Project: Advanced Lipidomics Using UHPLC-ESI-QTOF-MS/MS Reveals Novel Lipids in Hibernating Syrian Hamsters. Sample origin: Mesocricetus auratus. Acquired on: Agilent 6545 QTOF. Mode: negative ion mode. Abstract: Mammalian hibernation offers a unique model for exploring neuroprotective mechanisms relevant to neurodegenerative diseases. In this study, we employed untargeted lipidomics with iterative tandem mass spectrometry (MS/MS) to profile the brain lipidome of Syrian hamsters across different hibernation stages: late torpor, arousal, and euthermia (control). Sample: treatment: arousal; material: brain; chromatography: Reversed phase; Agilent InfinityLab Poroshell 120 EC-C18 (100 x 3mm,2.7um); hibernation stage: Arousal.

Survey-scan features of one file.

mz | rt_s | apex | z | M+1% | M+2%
809.517 | 407 | 4.5e3 | 1 | 43 | -
760.493 | 407 | 1.0e3 | 1 | 50 | -
891.520 | 407 | 7.5e2 | 1 | 47 | -
824.555 | 408 | 2.9e3 | 1 | 53 | 19
172.829 | 408 | 1.1e3 | - | - | -
487.400 | 408 | 8.5e2 | 1 | 36 | -
859.532 | 408 | 9.0e2 | 1 | 64 | -
864.575 | 409 | 1.7e3 | 1 | 57 | -
403.357 | 409 | 8.6e2 | - | - | -
441.032 | 409 | 8.5e2 | - | - | -
102.931 | 410 | 1.0e3 | - | - | -
345.014 | 410 | 1.2e3 | - | - | -
832.559 | 411 | 3.3e3 | 1 | 37 | 19
228.938 | 411 | 1.7e3 | - | - | -
885.548 | 411 | 1.4e3 | 1 | 58 | -
735.496 | 412 | 8.6e2 | - | - | -
223.019 | 412 | 1.7e3 | - | - | -
843.528 | 412 | 7.7e2 | 1 | 67 | -
146.966 | 413 | 2.0e3 | - | - | -
779.523 | 414 | 1.8e3 | 1 | 60 | -
187.096 | 414 | 1.4e3 | - | - | -
439.320 | 414 | 1.3e3 | - | - | -
169.984 | 414 | 7.6e2 | - | - | -
185.944 | 414 | 7.4e2 | - | - | -
917.535 | 415 | 1.7e3 | 1 | 60 | -
858.575 | 416 | 1.6e3 | 1 | 45 | -
200.892 | 416 | 7.4e2 | - | - | -
992.555 | 417 | 7.5e2 | - | - | -
784.512 | 417 | 1.1e3 | 1 | 51 | -
174.953 | 417 | 8.5e2 | - | - | -
999.538 | 418 | 1.0e3 | 1 | 63 | -
1073.553 | 418 | 7.4e2 | 1 | 66 | -
991.551 | 418 | 1.2e3 | - | - | -
582.368 | 418 | 7.8e2 | 1 | 56 | -
763.510 | 421 | 1.3e3 | 1 | 28 | -
840.574 | 421 | 7.3e2 | 1 | 55 | -
790.539 | 421 | 1.2e3 | - | - | -
762.506 | 422 | 2.5e3 | - | - | -
890.563 | 422 | 1.1e3 | 1 | 56 | -
188.959 | 422 | 8.8e2 | - | - | -
169.983 | 422 | 7.5e2 | - | - | -
809.509 | 423 | 3.6e3 | - | - | -
167.975 | 423 | 1.4e3 | - | - | -
721.501 | 423 | 1.9e3 | 1 | 52 | 18
572.471 | 425 | 1.0e3 | - | - | -
544.449 | 425 | 9.3e2 | 1 | 37 | 43
304.046 | 426 | 7.6e2 | - | - | -
571.468 | 427 | 2.0e3 | - | - | -
943.551 | 427 | 1.0e3 | 1 | 59 | -
808.512 | 427 | 7.4e2 | - | - | -
814.558 | 427 | 1.0e3 | 1 | 52 | -
508.472 | 427 | 9.2e2 | - | - | -
812.524 | 428 | 1.3e3 | 1 | 60 | -
468.281 | 429 | 2.3e3 | - | - | -
996.009 | 429 | 5.0e3 | - | - | -
185.154 | 430 | 9.4e2 | - | - | -
519.279 | 430 | 7.8e2 | - | - | -
460.329 | 430 | 2.0e3 | - | - | -
843.583 | 431 | 4.3e3 | 1 | 47 | 16
653.499 | 431 | 8.4e2 | - | - | -
834.574 | 431 | 7.8e2 | - | - | -
1089.591 | 431 | 7.3e2 | - | - | -
993.541 | 431 | 1.5e3 | 1 | 56 | 23
1007.589 | 431 | 1.1e3 | 1 | 65 | -
468.413 | 431 | 8.6e2 | - | - | -
1075.542 | 431 | 8.3e2 | 1 | 59 | -
699.478 | 431 | 8.2e2 | - | - | -
459.326 | 432 | 5.4e3 | - | - | -
925.586 | 432 | 2.2e3 | 1 | 61 | 19
1213.561 | 432 | 1.7e3 | 1 | 62 | 29
496.362 | 432 | 1.2e3 | - | - | -
1131.557 | 432 | 3.8e3 | 1 | 63 | 22
1071.537 | 432 | 1.4e3 | 1 | 58 | -
970.529 | 432 | 9.6e2 | 1 | 47 | -
787.574 | 432 | 8.6e2 | - | - | -
829.520 | 433 | 2.3e3 | 1 | 49 | -
911.523 | 433 | 1.3e3 | 1 | 51 | -
134.894 | 433 | 8.4e2 | - | - | -
509.354 | 433 | 8.3e2 | - | - | -
737.536 | 433 | 7.9e2 | 1 | 53 | 53
847.442 | 433 | 7.4e2 | - | - | -
493.337 | 434 | 7.3e2 | - | - | -
580.395 | 434 | 4.0e3 | - | - | -
523.330 | 434 | 2.1e3 | 1 | 46 | -
811.531 | 434 | 1.3e3 | - | - | -
507.354 | 435 | 4.5e3 | 1 | 38 | -
659.466 | 435 | 4.3e3 | 1 | 46 | -
127.054 | 435 | 2.8e3 | - | - | -
309.172 | 435 | 1.5e3 | - | - | -
774.514 | 435 | 1.2e3 | - | - | -
884.591 | 435 | 1.2e3 | - | - | -
120.923 | 435 | 1.1e3 | - | - | -
341.197 | 435 | 7.6e2 | - | - | -
775.510 | 435 | 4.2e3 | - | - | -
319.231 | 435 | 3.8e3 | 1 | 20 | -
119.924 | 435 | 3.7e3 | - | - | -
933.547 | 435 | 3.1e3 | 1 | 48 | 18
452.355 | 435 | 2.2e3 | - | - | -
859.517 | 435 | 2.1e3 | 1 | 46 | -
489.375 | 435 | 1.5e3 | - | - | -
482.324 | 435 | 1.3e3 | - | - | -
353.202 | 435 | 1.2e3 | - | - | -
561.350 | 435 | 1.1e3 | - | - | -
485.272 | 435 | 1.1e3 | - | - | -
172.002 | 435 | 8.5e2 | - | - | -
337.204 | 435 | 8.2e2 | - | - | -
265.147 | 436 | 2.8e3 | - | - | -
124.966 | 436 | 2.7e3 | - | - | -
810.528 | 436 | 2.6e3 | - | - | -
818.533 | 436 | 1.9e3 | 1 | 60 | -
1208.463 | 436 | 1.0e3 | 1 | 74 | -
327.185 | 436 | 8.5e2 | - | - | -
743.503 | 436 | 7.6e2 | - | - | -
1102.518 | 436 | 5.6e3 | 1 | 64 | 22
123.968 | 436 | 4.4e3 | - | - | -
297.152 | 436 | 4.0e3 | 1 | 18 | -
499.356 | 436 | 4.0e3 | 1 | 37 | -
1184.521 | 436 | 3.6e3 | 1 | 51 | -
419.301 | 436 | 1.5e3 | - | - | -
846.548 | 436 | 1.4e3 | 1 | 62 | -
172.998 | 436 | 1.3e3 | - | - | -
533.359 | 436 | 1.2e3 | 1 | 48 | -
806.576 | 436 | 1.2e3 | 1 | 59 | -
1308.510 | 436 | 1.1e3 | 1 | 61 | -
1226.508 | 436 | 9.8e2 | 1 | 85 | -
126.058 | 436 | 9.5e2 | - | - | -
928.550 | 436 | 8.2e2 | - | - | -
535.338 | 436 | 8.0e2 | - | - | -
850.568 | 436 | 7.9e2 | 1 | 48 | -
632.448 | 436 | 7.2e2 | - | - | -
1390.513 | 436 | 7.2e2 | 1 | 62 | -
764.544 | 437 | 5.9e3 | 1 | 46 | 15
151.995 | 437 | 5.6e3 | - | - | -
803.563 | 437 | 3.1e3 | 1 | 60 | 21
826.583 | 437 | 3.0e3 | 1 | 47 | -
498.359 | 437 | 2.1e3 | - | - | -
581.393 | 437 | 1.8e3 | - | - | -
1044.457 | 437 | 1.8e3 | 1 | 53 | 23
710.286 | 437 | 9.6e2 | - | - | -
420.303 | 437 | 7.8e2 | - | - | -
786.570 | 437 | 7.8e2 | - | - | -
326.187 | 437 | 2.8e3 | - | - | -
776.541 | 437 | 2.7e3 | 1 | 50 | 37
1266.523 | 437 | 1.5e3 | 1 | 65 | -
1126.461 | 437 | 1.0e3 | 1 | 58 | -
327.181 | 437 | 9.8e2 | - | - | -
537.343 | 437 | 9.2e2 | - | - | -
568.262 | 437 | 7.7e2 | - | - | -
740.567 | 438 | 2.5e3 | 1 | 57 | -
954.488 | 438 | 1.6e3 | 1 | 44 | 25
946.501 | 438 | 1.5e3 | 1 | 54 | -
521.368 | 438 | 1.4e3 | - | - | -
792.290 | 438 | 1.0e3 | - | - | -
522.370 | 438 | 8.0e2 | - | - | -
919.505 | 438 | 7.8e2 | 1 | 56 | -
872.484 | 438 | 7.3e2 | 1 | 72 | -
800.588 | 438 | 7.3e2 | - | - | -
672.251 | 438 | 7.2e2 | - | - | -
911.564 | 438 | 2.8e3 | - | - | -
896.502 | 438 | 1.3e3 | - | - | -
782.494 | 439 | 5.0e3 | 1 | 52 | -
864.498 | 439 | 2.8e3 | - | - | -
878.492 | 439 | 1.4e3 | 1 | 69 | 38
1028.503 | 439 | 9.8e2 | 1 | 58 | -
383.174 | 439 | 8.5e2 | - | - | -
978.504 | 439 | 8.4e2 | 1 | 48 | -
393.373 | 439 | 1.7e3 | - | - | -
960.494 | 439 | 1.1e3 | 1 | 55 | -
650.265 | 439 | 9.7e2 | 1 | 50 | -
293.175 | 440 | 4.0e3 | - | - | -
912.567 | 440 | 1.4e3 | - | - | -
914.468 | 440 | 8.5e2 | 1 | 58 | 52
832.548 | 440 | 2.5e3 | 1 | 51 | -
865.501 | 440 | 1.5e3 | - | - | -
892.487 | 440 | 1.2e3 | 1 | 44 | -
814.271 | 440 | 8.3e2 | - | - | -
628.284 | 440 | 7.4e2 | - | - | -
775.612 | 440 | 7.4e2 | - | - | -
897.504 | 440 | 7.3e2 | - | - | -
497.359 | 441 | 2.2e3 | - | - | -
922.522 | 441 | 1.3e3 | 1 | 54 | -
759.498 | 441 | 8.5e2 | - | - | -
976.466 | 441 | 7.3e2 | 1 | 60 | -
732.268 | 441 | 1.3e3 | - | - | -
784.573 | 441 | 1.0e3 | 1 | 38 | -
942.522 | 441 | 9.7e2 | 1 | 56 | -
1046.512 | 442 | 9.1e2 | 1 | 52 | -
964.509 | 442 | 1.7e3 | 1 | 44 | 21
403.263 | 443 | 8.9e2 | - | - | -
534.488 | 443 | 5.3e3 | 1 | 39 | 11
239.060 | 443 | 4.6e3 | 1 | 24 | 15
313.077 | 443 | 2.6e3 | 1 | 33 | 21
149.009 | 443 | 9.3e2 | - | - | -
648.481 | 444 | 3.2e3 | 1 | 41 | 13
758.578 | 444 | 2.0e3 | 1 | 67 | -
165.040 | 444 | 1.7e3 | - | - | -
224.027 | 444 | 1.2e3 | - | - | -
905.452 | 444 | 1.0e3 | - | - | -
863.556 | 444 | 7.7e2 | - | - | -
620.504 | 444 | 2.3e3 | 1 | 45 | -
467.410 | 444 | 2.2e3 | - | - | -
972.573 | 444 | 1.1e3 | - | - | -
801.468 | 444 | 9.0e2 | 1 | 55 | -
597.484 | 445 | 5.6e3 | 1 | 43 | -
570.465 | 445 | 2.3e3 | - | - | -
572.464 | 445 | 9.6e2 | - | - | -
221.154 | 445 | 7.7e2 | - | - | -
1028.580 | 445 | 4.6e3 | 1 | 61 | 21
1110.583 | 445 | 2.1e3 | 1 | 62 | -
987.458 | 445 | 7.6e2 | - | - | -
622.486 | 446 | 1.9e3 | 1 | 48 | 20
1192.586 | 446 | 8.8e2 | 1 | 73 | -
571.468 | 446 | 1.1e3 | - | - | -
102.964 | 446 | 8.7e2 | - | - | -
395.313 | 447 | 2.6e3 | - | - | -
770.513 | 447 | 1.9e3 | 1 | 52 | -
1572.897 | 447 | 1.1e3 | 1 | 96 | 51
668.523 | 447 | 8.0e2 | 1 | 61 | -
855.533 | 447 | 7.4e2 | - | - | -
145.050 | 448 | 8.3e2 | - | - | -
226.163 | 448 | 8.1e2 | - | - | -
394.317 | 449 | 9.7e2 | - | - | -
744.496 | 449 | 8.1e2 | 1 | 54 | -
869.598 | 449 | 1.8e3 | - | - | -
860.543 | 449 | 1.5e3 | - | - | -
1175.775 | 450 | 1.9e3 | 1 | 77 | 43
789.602 | 450 | 1.0e3 | - | - | -
139.022 | 450 | 8.2e2 | - | - | -
822.536 | 450 | 7.3e2 | - | - | -
421.297 | 450 | 1.3e3 | - | - | -
817.558 | 450 | 7.8e2 | - | - | -
954.565 | 451 | 4.3e3 | 1 | 61 | 16
727.452 | 451 | 9.5e2 | - | - | -
870.602 | 451 | 8.9e2 | 1 | 45 | -
894.539 | 451 | 8.8e2 | 1 | 42 | -
951.601 | 451 | 8.2e2 | 1 | 60 | -
848.513 | 451 | 7.5e2 | - | - | -
788.599 | 451 | 3.3e3 | - | - | -
1036.567 | 451 | 2.0e3 | 1 | 58 | -
110.007 | 451 | 1.4e3 | - | - | -
821.532 | 451 | 1.1e3 | - | - | -
1118.570 | 451 | 8.9e2 | 1 | 60 | -
831.436 | 451 | 8.7e2 | 1 | 47 | -
879.534 | 451 | 8.3e2 | 1 | 56 | -
898.557 | 451 | 7.9e2 | 1 | 47 | -
972.516 | 452 | 1.7e3 | - | - | -
131.034 | 452 | 1.3e3 | - | - | -
247.978 | 452 | 7.8e2 | - | - | -
793.535 | 452 | 7.7e2 | - | - | -
795.538 | 452 | 7.3e2 | - | - | -
916.510 | 452 | 7.3e2 | - | - | -
111.004 | 452 | 2.6e3 | - | - | -
393.317 | 452 | 8.9e2 | - | - | -
890.513 | 453 | 3.4e3 | 1 | 49 | -
794.534 | 453 | 1.1e3 | - | - | -
1054.517 | 454 | 7.8e2 | 1 | 64 | -
973.519 | 454 | 1.2e3 | - | - | -
1054.595 | 455 | 1.3e3 | - | - | -
719.501 | 455 | 1.2e3 | 1 | 54 | -
501.415 | 456 | 4.6e3 | 1 | 30 | 7
972.593 | 456 | 3.1e3 | 1 | 57 | 24
338.244 | 456 | 2.8e3 | - | - | -
920.541 | 456 | 2.2e3 | 1 | 68 | -
784.548 | 456 | 9.3e2 | - | - | -
1002.543 | 456 | 8.8e2 | 1 | 53 | -
509.456 | 456 | 8.2e2 | - | - | -
237.080 | 456 | 7.3e2 | - | - | -
1008.515 | 457 | 3.2e3 | 1 | 53 | -
1055.598 | 457 | 8.1e2 | - | - | -
1034.510 | 457 | 8.0e2 | 1 | 56 | -
121.029 | 457 | 1.2e3 | - | - | -
294.179 | 457 | 1.1e3 | - | - | -
884.501 | 457 | 9.2e2 | 1 | 64 | -
616.283 | 457 | 8.5e2 | 1 | 38 | -
952.507 | 457 | 8.3e2 | 1 | 55 | -
1548.002 | 457 | 7.7e2 | 1 | 87 | -
720.268 | 457 | 7.7e2 | - | - | -
1526.020 | 457 | 7.7e2 | 1 | 105 | -
1090.518 | 458 | 1.8e3 | 1 | 60 | 23
866.491 | 458 | 1.1e3 | 1 | 40 | -
698.286 | 458 | 9.2e2 | - | - | -
820.465 | 458 | 1.0e3 | - | - | -
860.485 | 458 | 1.0e3 | 1 | 53 | -
411.277 | 458 | 8.8e2 | - | - | -
341.268 | 458 | 7.3e2 | - | - | -
870.504 | 459 | 2.5e3 | 1 | 53 | -
847.491 | 459 | 1.8e3 | 1 | 40 | -
638.265 | 459 | 1.2e3 | 1 | 37 | -
966.507 | 459 | 8.4e2 | - | - | -
869.507 | 459 | 8.0e2 | - | - | -
199.097 | 459 | 7.9e2 | - | - | -
808.545 | 459 | 3.4e3 | 1 | 50 | -
556.262 | 460 | 9.9e2 | - | - | -
113.023 | 460 | 8.8e2 | - | - | -
408.283 | 461 | 1.5e3 | - | - | -
785.596 | 462 | 1.5e3 | 1 | 34 | -
810.586 | 462 | 1.4e3 | - | - | -
915.514 | 462 | 7.2e2 | - | - | -
932.573 | 463 | 1.2e3 | 1 | 56 | -
1086.583 | 463 | 2.6e3 | 1 | 66 | -
881.452 | 463 | 1.4e3 | 1 | 49 | 23
760.546 | 463 | 1.4e3 | - | - | -
777.468 | 463 | 1.2e3 | 1 | 46 | -
925.572 | 463 | 7.2e2 | - | - | -
784.593 | 464 | 2.9e3 | - | - | -
832.509 | 464 | 2.3e3 | 1 | 46 | -
944.559 | 464 | 1.3e3 | 1 | 49 | -
1168.586 | 464 | 1.3e3 | 1 | 65 | 25
724.571 | 464 | 8.5e2 | 1 | 50 | -
963.455 | 464 | 8.2e2 | 1 | 61 | -
171.065 | 464 | 1.7e3 | - | - | -
626.536 | 464 | 1.2e3 | 1 | 47 | -
949.575 | 464 | 7.5e2 | - | - | -
688.491 | 465 | 2.9e3 | 1 | 50 | 16
843.580 | 465 | 2.4e3 | 1 | 23 | -
981.579 | 465 | 7.4e2 | - | - | -
661.480 | 466 | 1.4e3 | 1 | 36 | -
914.512 | 466 | 1.1e3 | - | - | -
1088.589 | 466 | 7.4e2 | - | - | -
746.511 | 466 | 3.8e3 | 1 | 48 | -
620.524 | 467 | 3.8e3 | 1 | 37 | 12
213.058 | 468 | 1.6e3 | - | - | -
897.523 | 468 | 7.7e2 | - | - | -
958.588 | 468 | 9.2e2 | 1 | 62 | -
614.535 | 469 | 9.5e2 | 1 | 49 | -
846.484 | 469 | 9.1e2 | 1 | 49 | -
1034.531 | 469 | 1.8e3 | 1 | 65 | -
763.596 | 469 | 1.1e3 | 1 | 52 | -
1116.533 | 469 | 1.0e3 | - | - | -
952.528 | 470 | 4.4e3 | 1 | 61 | 21
873.506 | 470 | 9.6e2 | - | - | -
978.523 | 470 | 7.6e2 | - | - | -
896.520 | 470 | 1.6e3 | - | - | -
888.568 | 471 | 9.9e2 | 1 | 37 | -
664.281 | 471 | 9.0e2 | - | - | -
699.478 | 471 | 7.5e2 | - | - | -
887.564 | 472 | 1.6e3 | - | - | -
241.180 | 472 | 8.0e2 | - | - | -
869.597 | 473 | 8.2e2 | - | - | -
285.181 | 474 | 2.2e3 | - | - | -
519.282 | 474 | 1.2e3 | - | - | -
382.376 | 475 | 2.5e3 | - | - | -
948.593 | 475 | 3.9e3 | - | - | -
1031.599 | 475 | 1.2e3 | - | - | -
819.581 | 475 | 1.1e3 | - | - | -
982.586 | 475 | 8.0e2 | - | - | -
582.509 | 476 | 1.8e3 | 1 | 35 | -
814.538 | 476 | 1.8e3 | - | - | -
117.018 | 476 | 9.9e2 | - | - | -
1112.599 | 476 | 8.6e2 | 1 | 58 | -
1144.585 | 476 | 8.3e2 | - | - | -
1030.595 | 477 | 2.1e3 | - | - | -
1062.583 | 477 | 1.6e3 | 1 | 62 | 21
1067.522 | 477 | 8.5e2 | 1 | 43 | -
858.459 | 477 | 7.9e2 | - | - | -
878.512 | 477 | 7.8e2 | - | - | -
753.467 | 477 | 7.2e2 | - | - | -
981.583 | 477 | 2.7e3 | - | - | -
815.542 | 477 | 1.0e3 | - | - | -
638.265 | 477 | 9.9e2 | - | - | -
857.453 | 477 | 8.0e2 | - | - | -
920.559 | 477 | 7.3e2 | 1 | 60 | -
949.597 | 478 | 2.2e3 | 1 | 34 | -
823.492 | 478 | 1.1e3 | - | - | -
836.483 | 478 | 1.0e3 | - | - | -
984.515 | 478 | 2.3e3 | 1 | 57 | -
807.553 | 478 | 9.3e2 | - | - | -
556.262 | 478 | 8.3e2 | - | - | -
928.508 | 478 | 7.2e2 | 1 | 52 | -
902.513 | 479 | 5.7e3 | 1 | 49 | 19
846.506 | 479 | 1.9e3 | 1 | 51 | -
1066.518 | 479 | 1.5e3 | - | - | -
775.598 | 480 | 1.2e3 | - | - | -
667.514 | 481 | 1.4e3 | 1 | 54 | -
187.060 | 481 | 8.0e2 | - | - | -
760.592 | 482 | 8.4e2 | 1 | 68 | -
776.602 | 483 | 8.6e2 | - | - | -
345.014 | 484 | 9.2e2 | - | - | -
876.586 | 485 | 5.2e3 | 1 | 62 | -
916.580 | 485 | 1.2e3 | 1 | 55 | -
778.559 | 486 | 2.7e3 | 1 | 43 | -
325.310 | 488 | 9.6e2 | - | - | -
702.543 | 489 | 8.4e2 | - | - | -
686.264 | 489 | 8.1e2 | - | - | -
468.281 | 489 | 4.0e3 | - | - | -
848.528 | 490 | 2.7e3 | - | - | -
871.524 | 490 | 7.4e2 | - | - | -
1010.531 | 491 | 3.3e3 | 1 | 54 | 21
872.520 | 491 | 1.9e3 | 1 | 59 | -
924.592 | 491 | 1.4e3 | - | - | -
868.507 | 491 | 9.1e2 | 1 | 43 | -
724.301 | 491 | 7.5e2 | - | - | -
664.281 | 491 | 2.0e3 | - | - | -
1092.533 | 491 | 1.8e3 | 1 | 59 | -
849.507 | 491 | 1.3e3 | 1 | 46 | -
822.490 | 491 | 1.1e3 | - | - | -
954.523 | 491 | 9.5e2 | 1 | 67 | -
1006.594 | 491 | 8.5e2 | 1 | 64 | -
815.539 | 491 | 7.6e2 | - | - | -
862.502 | 491 | 7.5e2 | 1 | 55 | -
